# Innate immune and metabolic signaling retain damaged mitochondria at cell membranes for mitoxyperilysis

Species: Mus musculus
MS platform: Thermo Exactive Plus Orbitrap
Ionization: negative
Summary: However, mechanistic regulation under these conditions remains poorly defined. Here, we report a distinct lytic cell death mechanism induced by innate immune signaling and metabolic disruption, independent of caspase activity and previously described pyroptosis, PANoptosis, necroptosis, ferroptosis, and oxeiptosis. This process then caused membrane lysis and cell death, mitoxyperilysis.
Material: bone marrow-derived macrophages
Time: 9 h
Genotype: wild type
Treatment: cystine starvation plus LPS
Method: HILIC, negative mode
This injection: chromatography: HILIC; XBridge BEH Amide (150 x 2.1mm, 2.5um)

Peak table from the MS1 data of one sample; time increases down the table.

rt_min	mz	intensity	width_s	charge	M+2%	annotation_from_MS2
15.28	209.004	1.3e6	22	-	-
15.28	214.016	1.2e6	22	-	-
15.32	608.991	1.7e7	22	1	29
15.32	690.997	1.2e7	22	1	29
15.32	773.000	5.6e6	20	1	29
15.32	123.902	4.6e6	20	-	-
15.32	855.004	3.6e6	20	1	33
15.32	455.013	3.3e6	25	1	-
15.32	537.016	2.9e6	25	-	-
15.32	125.900	2.2e6	20	-	-
15.32	619.021	1.7e6	20	-	-
15.32	125.899	1.4e6	22	-	-
15.32	231.135	1.2e6	11	-	-
15.32	134.866	1.1e6	20	-	-
15.35	314.978	1.4e6	63	-	-
15.39	232.975	5.6e6	68	1	12
15.39	867.026	9.9e5	18	1	-
15.47	478.984	5.1e6	54	-	-
15.47	396.981	1.8e6	59	-	-
15.47	799.050	1.0e6	18	1	-
15.51	217.119	5.8e6	9	-	-
15.51	187.109	2.8e6	9	-	-
15.51	299.122	2.8e6	9	-	-
15.51	269.111	1.4e6	9	-	-
15.51	381.126	1.4e6	9	-	-
15.51	463.128	1.1e6	9	-	-
15.54	690.096	3.4e6	16	1	-
15.54	772.100	2.6e6	13	1	-
15.54	174.030	1.8e6	13	-	-
15.58	198.075	3.0e7	16	1	-
15.58	116.072	2.2e7	13	1	-
15.58	362.081	7.6e6	16	1	-
15.58	444.084	7.4e6	16	1	3
15.58	526.086	5.7e6	16	1	4
15.58	280.078	4.1e6	16	1	-
15.58	608.090	4.1e6	16	1	-
15.58	201.124	2.4e6	9	-	-
15.58	530.060	1.3e6	20	-	-
15.58	231.135	1.2e6	9	-	-
15.58	283.127	1.1e6	9	-	-
15.62	124.007	4.3e8	11	1	6
15.62	206.010	1.2e8	11	1	4
15.62	271.004	4.3e7	9	-	-
15.62	370.017	3.9e7	11	1	4
15.62	452.020	3.8e7	11	1	4
15.62	616.027	2.4e7	11	1	3
15.62	288.013	2.2e7	11	1	4
15.62	180.067	1.9e7	16	1	14	Tyrosine, C9H11NO3 [M-H]-
15.62	698.031	1.7e7	11	1	4
15.62	181.966	9.2e6	11	-	-
15.62	263.068	8.3e6	9	1	-
15.62	435.010	7.3e6	7	-	-
15.62	517.012	5.9e6	7	-	-
15.62	599.016	5.8e6	7	-	-
15.62	681.022	4.5e6	7	-	-
15.62	262.069	4.2e6	16	1	10
15.62	862.039	4.1e6	11	1	-
15.62	353.007	3.2e6	9	-	-
15.62	125.007	3.1e6	11	-	-
15.62	427.975	2.9e6	11	-	-
15.62	509.978	2.7e6	11	-	-
15.62	345.972	2.3e6	11	-	-
15.62	427.074	2.3e6	9	-	-
15.62	183.963	2.2e6	11	-	-
15.62	591.981	2.2e6	11	-	-
15.62	673.987	2.1e6	11	-	-
15.62	509.077	1.8e6	7	-	-
15.62	755.991	1.7e6	11	1	29
15.62	591.080	1.6e6	9	-	-
15.62	673.085	1.5e6	9	-	-
15.62	125.004	1.4e6	9	-	-
15.62	284.051	1.1e6	18	-	-
15.62	448.058	1.1e6	18	1	-
15.62	755.091	1.1e6	9	-	-
15.62	366.055	1.0e6	20	-	-
15.62	345.071	9.7e5	9	-	-
15.62	837.995	9.6e5	11	-	-
15.62	429.972	9.4e5	9	-	-
15.65	534.022	3.0e7	11	1	4
15.65	780.035	1.1e7	11	1	-
15.69	181.072	5.6e7	9	1	1	C6H14O6 [M-H]-
15.69	217.048	1.6e6	9	-	-
15.77	114.056	1.4e6	11	-	-
15.80	196.059	2.3e6	11	-	-
15.80	442.068	1.1e6	11	-	-
15.80	360.065	1.1e6	11	-	-
15.80	524.071	1.0e6	9	-	-
15.84	60.017	2.2e6	7	-	-
15.92	258.146	1.4e6	9	-	-
15.92	187.109	1.2e6	18	-	-
15.96	172.036	3.9e6	9	-	-
15.96	367.061	1.4e6	9	-	-
16.00	223.020	1.2e8	56	1	-
16.00	633.037	1.0e8	30	1	4
16.00	715.041	8.0e7	27	1	5
16.00	797.045	2.6e7	27	1	7
16.00	480.984	1.0e6	20	-	-
16.03	387.026	2.8e8	56	1	2
16.03	305.023	2.5e8	56	1	1
16.03	469.029	2.1e8	32	1	2
16.03	551.031	1.7e8	30	1	4
16.03	142.020	2.4e7	59	-	-
16.03	879.048	1.2e7	27	1	8
16.03	245.043	5.5e6	11	1	-	C6H14O8P-
16.03	299.122	1.9e6	11	-	-
16.03	701.025	1.3e6	30	-	-
16.03	879.550	1.0e6	23	-	-
16.07	217.119	2.5e6	11	-	-
16.07	838.048	1.2e6	27	-	-
16.15	811.116	1.3e7	18	1	-
16.15	893.119	6.3e6	9	1	-
16.18	565.104	4.3e7	13	1	3
16.18	647.108	2.9e7	13	1	4
16.18	729.112	2.1e7	13	1	-
16.18	541.058	1.7e6	13	1	42
16.18	623.064	1.2e6	13	-	-
16.18	705.068	1.1e6	13	-	-
16.18	91.633	1.0e6	9	-	-
16.22	237.091	2.2e9	9	1	4	C8H18N2O4S [M-H]-
16.22	319.094	7.1e8	11	1	4
16.22	497.172	2.1e8	9	1	7
16.22	401.098	1.0e8	11	1	4
16.22	483.100	7.4e7	13	1	4
16.22	661.179	3.1e7	9	1	8
16.22	79.957	3.1e7	9	-	-
16.22	579.175	2.3e7	9	1	7
16.22	295.050	1.8e7	11	1	34
16.22	743.183	1.5e7	9	1	-
16.22	475.190	1.1e7	7	-	-
16.22	825.187	8.4e6	9	1	-
16.22	839.260	7.1e6	9	1	-
16.22	305.079	4.4e6	11	-	-
16.22	377.053	2.7e6	11	-	-
16.22	93.972	1.1e6	7	-	-
16.22	469.085	1.1e6	9	-	-
16.22	637.135	1.1e6	9	-	-
16.22	461.053	1.0e6	13	-	-
16.26	238.089	7.1e6	11	-	-
16.26	238.092	5.9e6	13	-	-
16.26	79.956	3.2e6	11	-	-
16.26	320.093	2.7e6	13	-	-
16.26	459.056	2.5e6	13	-	-
16.26	68.387	1.1e6	9	-	-
16.26	237.131	9.9e5	9	-	-
16.29	187.109	1.5e6	13	-	-
16.29	269.112	1.1e6	11	-	-
16.37	373.010	2.3e6	97	1	-
16.37	446.982	2.2e6	46	-	-
16.37	198.975	1.8e6	99	-	-
16.37	253.086	1.2e6	9	-	-
16.41	362.982	8.4e6	44	1	28
16.41	526.987	6.2e6	44	1	28
16.41	553.036	5.6e6	133	-	-
16.41	690.997	3.4e6	41	-	-
16.41	291.007	1.8e6	113	1	-
16.41	773.000	1.5e6	41	-	-
16.41	692.993	1.2e6	41	1	-
16.45	387.026	2.6e8	152	1	2
16.45	305.023	2.4e8	166	1	1
16.45	880.052	3.5e6	41	-	-
16.45	217.119	2.6e6	9	-	-
16.45	173.093	2.4e6	9	-	-
16.45	537.016	2.1e6	90	-	-
16.45	255.096	2.0e6	9	-	-
16.45	299.122	1.9e6	12	-	-
16.45	838.048	1.6e6	37	1	-
16.45	259.130	1.6e6	12	1	-
16.45	289.080	1.2e6	12	-	-
16.45	855.004	1.1e6	41	-	-
16.45	349.102	9.9e5	9	-	-
16.45	267.098	9.8e5	12	-	-
16.48	223.020	1.1e8	180	1	-
16.48	444.985	7.2e6	44	-	-
16.48	280.978	5.1e6	46	1	28
16.48	478.984	4.1e6	64	-	-
16.48	118.969	2.9e6	55	-	-
16.48	258.146	1.1e6	9	-	-
16.52	469.029	2.0e8	133	1	2
16.52	551.031	1.7e8	133	1	-
16.52	633.037	1.1e8	120	1	-
16.52	715.041	8.3e7	44	1	5
16.52	797.044	2.8e7	44	-	-
16.52	608.991	4.1e6	44	1	-
16.52	455.013	2.1e6	46	-	-
16.52	799.050	1.6e6	41	-	-
16.52	619.021	1.3e6	92	-	-
16.52	701.025	1.1e6	44	-	-
16.52	879.550	1.1e6	37	-	-
16.56	879.048	1.4e7	44	-	-
16.56	60.017	1.8e6	12	-	-
16.56	881.054	1.0e6	44	-	-
16.56	480.984	9.4e5	30	-	-
16.64	225.024	1.2e6	176	-	-
16.75	190.016	4.9e6	14	-	-
16.75	354.022	2.6e6	11	-	-
16.75	436.025	2.5e6	11	1	-
16.75	108.012	2.2e6	12	-	-
16.75	600.031	2.1e6	11	1	-
16.75	518.027	2.1e6	14	1	-
16.75	682.037	1.8e6	14	1	-
16.75	764.040	1.3e6	14	1	-
16.75	272.018	1.1e6	11	-	-
16.79	335.089	2.5e6	12	-	-
16.83	383.149	1.7e6	9	-	-
16.83	253.086	1.1e6	12	-	-
16.87	308.099	8.1e6	12	1	-
16.87	798.048	5.6e6	46	-	-
16.87	390.102	2.5e6	12	1	-
16.91	203.104	2.4e6	7	-	-
16.91	285.107	2.1e6	7	-	-
16.95	416.053	2.8e6	11	1	-
16.95	498.055	2.2e6	14	1	-
16.95	334.050	2.2e6	14	-	-
16.95	580.059	2.1e6	11	1	-
16.95	662.063	1.7e6	14	1	-
16.95	744.067	1.4e6	14	-	-
16.98	170.044	7.3e6	16	1	-
17.06	212.065	9.8e7	11	1	1
17.06	88.040	3.7e7	11	1	-
17.06	376.072	3.4e7	9	1	-
17.06	458.074	3.4e7	9	1	2
17.06	540.077	2.9e7	11	1	2
17.06	130.062	2.8e7	11	1	-
17.06	622.082	2.6e7	11	1	3
17.06	704.086	2.2e7	11	1	5
17.06	294.068	2.0e7	9	1	-
17.06	786.090	1.2e7	11	1	5
17.06	283.113	9.9e6	9	-	-
17.06	868.094	5.2e6	11	1	7
17.06	611.128	4.5e6	9	-	-
17.06	693.131	4.1e6	9	-	-
17.06	529.122	3.7e6	9	-	-
17.06	775.135	3.6e6	9	1	-
17.06	447.120	3.5e6	9	-	-
17.06	857.139	2.2e6	7	-	-
17.06	365.117	1.9e6	9	-	-
17.06	188.021	1.8e6	11	-	-
17.06	194.055	1.1e6	9	-	-
17.06	267.146	1.1e6	9	-	-
17.06	112.052	9.9e5	11	-	-
17.06	680.042	9.8e5	11	-	-
17.10	219.099	1.7e6	9	-	-
17.17	127.001	2.2e6	185	-	-
17.17	60.017	2.1e6	27	-	-
17.25	838.048	1.6e6	16	-	-
17.25	257.075	1.1e6	9	-	-
17.29	205.083	5.5e6	7	-	-
17.29	237.091	5.2e6	9	-	-
17.29	319.094	4.6e6	9	1	-
17.29	635.042	4.4e6	120	-	-
17.29	287.086	3.2e6	9	-	-
17.29	610.071	2.9e6	21	1	-
17.29	692.075	2.3e6	21	-	-
17.29	856.083	9.7e5	14	1	-
17.33	200.054	2.9e7	21	1	1
17.33	364.060	4.6e6	21	1	-
17.33	446.063	4.6e6	21	1	4
17.33	528.065	3.7e6	23	1	-
17.33	282.057	3.2e6	21	1	-
17.33	259.091	1.8e6	18	1	-
17.33	774.079	1.6e6	21	1	-
17.33	879.551	1.0e6	21	1	-
17.36	118.051	1.2e7	21	1	-
17.36	179.056	2.7e6	11	-	-
17.36	281.088	2.7e6	11	1	-
17.36	382.135	2.6e6	11	1	-
17.36	303.070	2.0e6	11	-	-
17.36	442.157	2.0e6	11	-	-
17.36	241.080	1.8e6	7	-	-
17.36	159.077	1.5e6	7	-	-
17.36	221.067	1.5e6	11	-	-
17.36	263.077	1.4e6	14	1	-
17.36	363.091	1.2e6	11	1	-
17.36	524.159	1.1e6	11	1	-
17.36	418.112	1.0e6	11	-	-
17.40	170.043	7.6e6	11	1	-
17.40	246.109	1.3e6	11	-	-
17.40	252.046	1.1e6	11	-	-
17.44	416.053	3.6e6	14	1	-
17.44	498.055	3.6e6	11	1	-
17.44	334.049	3.5e6	11	1	-
17.44	88.040	3.3e6	11	-	-
17.44	580.059	3.2e6	11	1	-
17.44	662.063	2.8e6	11	1	-
17.44	744.067	2.3e6	14	1	-
17.44	271.091	1.6e6	9	-	-
17.44	189.088	1.3e6	7	-	-
17.48	74.024	5.0e6	14	-	-
17.48	730.051	5.0e6	14	1	5
17.52	156.028	1.1e7	14	1	-
17.52	402.037	9.2e6	14	1	-
17.52	484.040	7.6e6	14	1	3
17.52	566.043	7.4e6	14	1	3
17.52	320.034	6.6e6	14	1	-
17.52	648.047	6.0e6	14	1	6
17.52	812.055	2.2e6	14	1	9
17.52	238.031	2.0e6	14	1	-
17.63	143.021	3.9e6	192	-	-
17.63	273.070	2.5e6	7	-	-
17.63	306.076	1.8e6	12	1	-
17.63	168.028	1.3e6	14	-	-
17.67	141.017	5.1e8	197	-	-
17.67	191.067	3.7e6	12	1	-	C6H11N2O5-
17.67	146.046	2.3e6	14	-	-
17.71	118.969	2.3e6	39	-	-
17.75	316.117	6.4e6	9	1	-	C8H20NO6P [M+CH3COO]-
17.75	242.080	3.5e6	9	-	-	C7H17NO6P-
17.75	60.017	2.1e6	30	-	-
17.75	398.120	2.0e6	9	-	-
17.75	480.122	1.7e6	9	-	-
17.75	644.130	1.5e6	9	-	-
17.75	562.126	1.5e6	9	-	-
17.75	232.094	1.3e6	14	-	-
17.75	726.134	1.3e6	9	-	-
17.75	808.138	1.1e6	9	-	-
17.79	399.144	3.9e6	12	1	-
17.83	227.065	3.2e6	16	1	-
17.83	145.062	3.1e6	14	-	-
17.83	481.147	1.4e6	12	1	-
17.83	347.040	1.4e6	16	1	-
17.83	273.120	1.0e6	9	-	-
17.86	282.958	1.3e7	23	1	-
17.86	364.961	9.8e6	23	1	2
17.86	446.964	8.0e6	21	1	3
17.86	178.973	6.7e6	23	1	-
17.86	528.966	4.8e6	25	1	4
17.86	610.972	3.2e6	23	1	7
17.86	714.957	2.5e6	23	1	-
17.86	260.975	2.3e6	23	1	-
17.86	632.954	2.2e6	23	1	-
17.86	200.955	1.6e6	23	-	-
17.86	346.056	1.6e6	21	1	-
17.86	878.965	1.3e6	25	1	-
17.90	96.970	1.1e7	25	-	-
17.90	229.012	2.3e6	12	-	-
17.90	257.075	2.1e6	9	-	-
17.90	796.961	2.0e6	23	1	4
17.94	175.072	2.1e6	12	-	-
17.94	302.533	2.1e6	12	-	-
17.94	78.959	2.1e6	23	-	-
17.94	60.017	1.5e6	14	-	-
17.94	218.078	1.1e6	9	-	-
17.98	186.038	1.7e7	16	1	1
17.98	104.035	8.1e6	16	-	-
17.98	432.048	4.0e6	16	1	-
17.98	350.045	3.5e6	16	1	-
17.98	514.050	3.1e6	16	1	-
17.98	596.054	2.7e6	16	1	-
17.98	118.969	2.0e6	75	-	-
17.98	268.041	1.9e6	18	1	-
18.02	678.059	1.8e6	16	1	-
18.02	760.063	1.5e6	16	1	-
18.06	214.049	8.3e6	9	-	-
18.06	296.051	2.2e6	9	-	-
18.06	706.069	1.1e6	9	-	-
18.06	378.055	1.0e6	9	-	-
18.06	460.058	1.0e6	9	-	-
18.13	613.141	1.3e6	9	-	-
18.13	213.049	1.1e6	18	-	-
18.21	131.083	1.4e6	12	-	-
18.21	256.091	1.4e6	14	1	-
18.21	202.083	1.1e6	7	-	-
18.29	118.942	1.5e6	11	-	-
18.32	96.960	2.0e7	11	-	-
18.32	200.945	1.9e7	11	-	-
18.32	282.948	1.6e7	11	-	-
18.32	364.951	1.1e7	11	1	-
18.32	446.954	8.2e6	11	1	-
18.32	528.957	5.7e6	11	1	-
18.32	610.961	5.1e6	11	1	-
18.32	692.965	3.3e6	11	-	-
18.32	774.970	2.4e6	11	1	-
18.32	178.963	1.8e6	11	-	-
18.32	233.078	1.8e6	11	1	-
18.32	856.974	1.5e6	11	1	-
18.36	179.056	3.4e7	12	1	-
18.36	239.077	1.1e7	12	1	-	C8H15O8-
18.36	362.051	5.3e6	16	1	-
18.36	161.046	2.0e6	9	-	-
18.36	384.032	1.1e6	16	1	-
18.40	401.130	9.9e5	14	1	-
18.44	232.010	1.1e6	9	-	-
18.48	333.059	1.8e6	9	-	-
18.64	445.053	1.1e6	9	-	-
18.64	259.022	9.8e5	14	-	-
18.91	60.017	1.9e6	14	-	-
19.11	307.114	1.6e6	19	1	-
19.11	389.118	1.4e6	17	1	-
19.27	443.140	1.2e6	14	1	-
19.27	604.209	9.3e5	17	1	-
19.38	572.009	1.2e6	24	1	-
19.42	326.000	4.6e6	36	1	2
19.42	408.003	2.8e6	33	1	2
19.42	60.017	2.5e6	243	-	-
19.42	490.006	1.7e6	31	1	-
19.46	118.970	1.7e6	63	-	-
19.50	222.015	7.1e6	46	-	-
19.50	304.018	2.6e6	43	-	-
19.54	140.012	9.8e6	80	-	-
19.58	305.068	1.4e7	10	2	-
